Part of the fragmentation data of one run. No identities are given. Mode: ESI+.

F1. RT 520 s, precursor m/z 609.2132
142.9335	27
184.0679	11
200.9461	11
326.3067	10
533.1967	15
534.1943	8
535.2055	6
537.2335	6
550.2617	10
565.2338	5
606.2449	5
606.3958	7
607.2475	7
607.4164	6
609.2092	100

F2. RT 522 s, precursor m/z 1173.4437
587.2283	100
588.2318	35
589.2440	49
590.2486	14
591.2557	6

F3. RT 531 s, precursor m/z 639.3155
109.0942	4
119.0788	3
142.9326	2
149.0900	4
209.1250	2
452.4438	3
479.2412	4
480.2514	4
535.2705	3
551.2650	2
552.2663	4
553.2667	3
565.2762	4
566.2895	22
567.2881	13
568.3089	2
579.2295	3
579.3001	14
580.3025	9
581.2733	3
607.2877	3
622.2737	2
639.3182	100

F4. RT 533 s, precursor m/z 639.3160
142.9323	7
184.8861	5
452.4391	5
453.4475	2
479.2437	7
480.2439	3
547.2698	3
552.2668	3
565.2789	6
566.2883	31
567.2968	10
579.2964	25
580.2980	15
639.3170	100

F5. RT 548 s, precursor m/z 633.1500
127.0340	7
184.0695	6
631.4535	5
633.1495	100

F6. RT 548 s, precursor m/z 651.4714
224.1990	3
284.2910	2
347.0946	3
448.4547	5
466.4618	100
467.4664	43
468.4702	6
479.2460	3
566.2881	15
567.2921	7
593.2729	3
621.2684	5
649.4658	2

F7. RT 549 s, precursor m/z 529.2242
441.2088	4
442.2144	5
443.2178	1
444.2234	1
455.2245	2
456.2311	16
457.2360	9
458.2451	5
459.2499	1
469.2016	1
483.2168	1
484.2183	1
485.2317	2
486.2105	1
501.2297	2
502.2323	1
503.2445	1
511.2139	1
529.2239	100

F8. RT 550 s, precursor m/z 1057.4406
529.2236	100
530.2277	36
531.2380	40
532.2429	9
533.2498	3

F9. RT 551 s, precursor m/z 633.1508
145.0443	8
184.0724	3
184.8832	4
299.0629	3
494.4995	7
495.4987	4
629.2666	5
630.2753	100
630.4604	3
631.2806	27
631.4767	4
633.1511	55

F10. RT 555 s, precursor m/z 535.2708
184.8869	3
282.2790	5
435.2574	5
446.2438	3
447.2181	4
457.2312	5
458.2445	3
459.2514	6
460.2628	9
461.2611	6
507.2423	3
507.2788	4
508.2798	7
509.2967	4
518.2308	3
532.2417	54
533.2518	44
535.2706	100

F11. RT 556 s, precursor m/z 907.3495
515.1965	1
837.6598	1
907.3499	100

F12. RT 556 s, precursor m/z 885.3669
91.0449	7
119.0785	61
120.0816	8
337.0301	3
377.0530	8
455.0974	3
456.1002	2
495.1330	8
571.1644	11
575.2688	7
611.1938	5
612.2021	2
649.2079	23
650.2108	15
689.2432	25
690.2462	14
729.2736	5
767.2883	64
768.2929	30
769.2880	8
807.3174	34
808.3253	19
809.3342	5
883.5015	2
885.3658	100

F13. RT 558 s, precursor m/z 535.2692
184.8854	6
282.2750	3
435.2566	6
459.2495	7
460.2576	8
461.2574	3
495.3004	58
496.3026	12
505.2564	4
506.2245	4
507.2766	10
508.2772	5
509.2871	5
532.2434	53
532.3603	9
532.8635	7
533.2504	37
533.3507	4
535.2692	100

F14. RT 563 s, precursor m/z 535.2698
184.8838	6
282.2808	9
447.2221	6
460.2705	5
461.2639	5
495.2986	14
496.3020	7
507.2750	8
532.2440	37
532.3614	4
533.2520	26
533.4076	3
535.2683	100

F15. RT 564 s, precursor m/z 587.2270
80.9380	4
95.0754	3
145.0945	6
161.0888	3
184.0692	3
184.8850	5
197.1285	3
201.1603	4
284.8126	4
326.3007	3
455.2219	3
456.2288	5
482.2049	8
483.2188	17
484.2294	9
485.2334	8
486.2372	4
487.2151	4
505.2931	3
511.2143	12
512.2156	7
513.2292	6
514.2322	7
527.2120	7
529.2206	5
530.2460	4
531.2413	4
543.2410	13
544.2397	5
545.2568	7
558.0148	5
587.2289	100

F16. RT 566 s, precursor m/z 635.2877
162.9034	6
184.8844	5
264.2688	10
284.8136	7
494.4928	42
495.4946	13
517.2490	6
559.2322	6
573.2451	12
574.2526	11
576.2683	10
601.2465	22
602.2423	9
603.2576	5
604.2599	5
633.1484	10
633.2708	100
635.2865	62

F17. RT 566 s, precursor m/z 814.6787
184.0694	100
185.0721	9
247.2363	2
252.2661	14
253.2698	6
264.2664	79
265.2688	17
266.2801	3
282.2779	12
318.2993	2
353.2668	5
370.3655	6
371.3735	2
579.2741	3
589.4843	6
591.4976	23
592.4980	5
604.6041	5
605.6083	3
616.6034	31
617.6061	18
618.6146	9
619.6190	2
634.6129	17
635.6156	7
636.6300	6
654.6351	4
796.6635	7
797.6659	9
798.6674	3

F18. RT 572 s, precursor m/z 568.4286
93.0609	19
105.0617	24
107.0779	25
119.0785	56
121.0938	33
131.0785	36
133.0942	60
135.1106	25
143.0787	33
145.0951	100
147.1111	34
157.0964	62
158.1013	21
159.1117	57
161.1276	22
169.0968	23
170.1020	17
171.1118	62
172.1191	22
173.1279	53
175.1429	49
183.1124	49
184.1191	17
185.1283	38
187.1443	29
195.1131	26
197.1290	44
199.1439	30
209.1289	46
211.1447	31
225.1601	17
237.1606	25
338.2612	34
430.3225	18
476.3658	32
568.4252	25

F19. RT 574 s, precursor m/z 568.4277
105.0622	30
107.0777	38
119.0784	90
120.0842	25
121.0948	37
131.0793	36
133.0947	65
135.1102	32
143.0791	38
145.0948	100
146.1002	27
147.1104	49
157.0962	74
158.1018	29
159.1119	77
161.1279	25
169.0968	33
171.1117	60
173.1281	70
175.1434	57
183.1127	48
185.1289	51
187.1435	37
195.1135	30
197.1285	56
198.1340	24
199.1460	33
201.1592	24
209.1290	67
211.1438	51
223.1459	37
225.1599	31
237.1605	28
476.3639	71
477.3676	29
568.4271	34

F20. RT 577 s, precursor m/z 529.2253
184.8867	4
190.9001	11
250.2545	3
264.2666	10
265.2698	4
282.2740	4
365.0996	4
442.2140	5
443.2162	4
456.2334	14
457.2391	13
458.2410	12
469.2407	4
485.2235	5
529.2220	100

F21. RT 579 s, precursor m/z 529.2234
184.8839	12
190.8983	19
441.2055	5
443.2136	4
456.2311	13
457.2358	12
458.2468	10
501.2300	6
529.2240	100

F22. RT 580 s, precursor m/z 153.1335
96.0721	11
98.0758	4
109.0681	4
111.0841	6
125.0990	6
153.1330	100

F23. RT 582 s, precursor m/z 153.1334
96.0732	10
111.0827	10
112.0894	5
153.1329	100

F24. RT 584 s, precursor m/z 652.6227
115.0786	6
184.8880	6
237.1069	6
252.2660	13
264.2665	67
265.2535	22
266.2589	5
270.2792	15
282.2773	100
283.2785	13
284.8141	6
300.2880	85
301.2894	6
318.2979	18
319.3031	7
347.0975	12
352.3605	5
356.3503	5
407.2486	6
466.4634	23
467.4636	6
616.6035	7
617.6030	6
620.6014	9
634.6118	63
635.6135	37
636.6158	8
638.6065	30
639.6104	11
649.4780	21
650.4753	24
652.6207	15

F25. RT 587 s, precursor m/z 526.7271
80.9375	11
184.8843	21
190.8976	100
191.9004	13
208.9091	24
252.2662	13
270.2768	27
341.3024	12
357.1491	12
456.2298	34
487.2441	11
492.4812	22
523.6032	27
524.5972	19

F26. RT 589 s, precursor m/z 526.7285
184.8868	21
190.8984	100
191.8960	16
265.2668	17
270.2871	22
284.8130	17
442.2152	17
456.2311	40
457.2345	23
458.2433	21
510.4837	35
511.4962	16
523.6004	34
524.5728	18

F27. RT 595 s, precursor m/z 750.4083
184.0675	3
693.3500	2
709.3793	100
710.3830	43
711.3812	48
712.3810	19
713.3852	3

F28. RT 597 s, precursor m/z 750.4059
184.0711	2
709.3803	100
710.3846	44
711.3808	48
712.3829	17
713.3885	3

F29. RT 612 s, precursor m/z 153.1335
96.0713	11
111.0826	5
125.1016	10
153.1338	100

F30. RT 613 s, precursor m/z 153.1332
96.0718	11
98.0762	4
111.0844	5
125.0997	9
153.1337	100

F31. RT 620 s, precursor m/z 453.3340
80.9380	2
90.9671	2
184.8843	4
187.0327	100
188.0361	11
205.0439	4
453.3339	13

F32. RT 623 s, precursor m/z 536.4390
81.0586	31
105.0612	36
107.0775	38
119.0779	61
120.0825	27
121.0926	45
123.1102	42
131.0776	29
133.0942	77
134.0999	27
143.0807	79
145.0947	100
147.1111	68
156.0903	24
157.0964	100
159.1127	77
161.1277	39
169.0965	27
171.1117	95
173.1277	58
175.1447	35
177.1581	55
183.1123	39
184.8850	42
185.1314	68
187.1434	27
188.1499	23
197.1261	64
209.1294	52
211.1440	50
225.1598	23
235.1492	27
243.2050	27
284.2954	37
388.3113	39
444.3777	65

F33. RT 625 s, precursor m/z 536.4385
95.0774	26
105.0620	45
107.0775	51
109.0942	29
119.0788	74
121.0930	27
123.1104	68
131.0781	30
133.0960	40
143.0808	28
145.0948	71
147.1117	59
157.0961	100
159.1114	44
169.0965	33
171.1129	49
175.1439	29
183.1136	38
184.8811	38
185.1285	36
187.1450	34
195.1126	41
197.1300	81
198.1373	27
199.1450	47
203.1764	38
209.1279	59
211.1441	58
213.1606	28
223.1464	38
239.1765	28
321.2573	41
388.3126	48
444.3739	87
445.3809	41
536.4430	26

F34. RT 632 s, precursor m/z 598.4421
90.9669	4
158.9591	4
226.9465	4
312.2277	2
356.2169	72
357.2208	15
358.2285	2
370.2316	2
374.2261	2
598.4412	100

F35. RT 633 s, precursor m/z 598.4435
90.9666	5
158.9585	23
184.8874	5
200.9476	7
226.9484	33
287.1915	5
342.2058	4
356.2169	70
357.2200	10
598.4412	100

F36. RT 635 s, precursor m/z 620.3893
90.9669	9
158.9598	19
164.9170	5
184.8828	5
186.9576	4
216.9197	21
218.9186	4
267.9372	4
284.8160	4
287.9494	5
289.9462	5
290.9255	5
329.9591	6
331.9549	10
351.9612	15
353.9565	8
373.9633	6
382.1978	9
393.9721	24
395.9700	7
408.1820	4
413.9774	18
415.9736	12
455.9896	21
457.9851	6
475.9923	33
477.9923	39
478.9908	6
495.9952	4
540.0069	100
541.0139	14
558.0188	33
559.0197	4
618.3798	8
620.3938	62

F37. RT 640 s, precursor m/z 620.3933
80.9345	4
90.9684	9
142.9324	14
158.9585	17
216.9193	20
226.9495	5
269.9394	4
287.9417	5
289.9380	5
291.9434	6
329.9605	4
331.9499	9
347.0933	7
349.9594	7
351.9589	8
352.9403	6
353.9598	5
373.9651	6
382.1996	20
383.2022	7
393.9668	26
413.9753	10
415.9697	15
455.9902	29
475.9958	22
477.9860	40
478.9773	5
540.0072	96
541.0137	7
558.0152	31
559.0230	5
560.0143	4
618.3799	6
620.3930	100

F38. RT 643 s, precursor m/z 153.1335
96.0732	8
98.0759	11
111.0846	12
125.1014	10
126.1031	3
153.1336	100

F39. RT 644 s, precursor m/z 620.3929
80.9383	6
90.9670	3
125.9834	3
142.9325	16
158.9577	5
164.9165	4
179.0624	2
216.9193	10
218.9137	4
226.9507	5
269.9339	3
287.9457	2
289.9439	3
290.9300	5
291.9377	4
311.9423	2
329.9599	2
331.9568	3
333.9488	4
351.9603	5
373.9664	3
382.1988	18
383.1976	3
393.9719	9
413.9802	10
415.9775	6
455.9942	7
475.9930	9
477.9911	21
478.9853	5
540.0063	54
541.0063	8
558.0159	16
559.0222	3
620.3932	100

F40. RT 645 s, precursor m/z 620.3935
90.9680	3
142.9333	19
158.9579	8
160.9442	2
167.9956	2
176.0600	2
216.9187	10
218.9162	2
226.9487	4
247.9374	2
269.9364	2
289.9424	4
331.9530	5
333.9541	3
351.9587	5
382.1991	20
383.2035	4
391.9776	2
393.9692	13
408.1805	3
411.9781	2
413.9754	4
415.9725	8
435.9798	3
455.9853	10
456.9806	3
457.9747	3
475.9898	7
477.9858	20
478.9772	2
519.9956	3
540.0072	46
541.0070	4
558.0168	11
559.0186	6
620.3939	100

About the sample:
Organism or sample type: Kyphosus hawaiiensis
MS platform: maXis
Preparation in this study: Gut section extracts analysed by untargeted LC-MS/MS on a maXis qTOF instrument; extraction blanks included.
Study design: Untargeted metabolomics of gut sections from Kyphosus fish fed monodiets of seaweeds (Sargassum, Gracilaria or a mixture) in captivity, compared with wild-caught fish. The design compares diets and gut sections.
Material: hindgut
Treatment: wild diet
Setting: wild-caught
Title: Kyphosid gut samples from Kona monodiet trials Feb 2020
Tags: fish, seaweed, digestion, metabolomics
MassIVE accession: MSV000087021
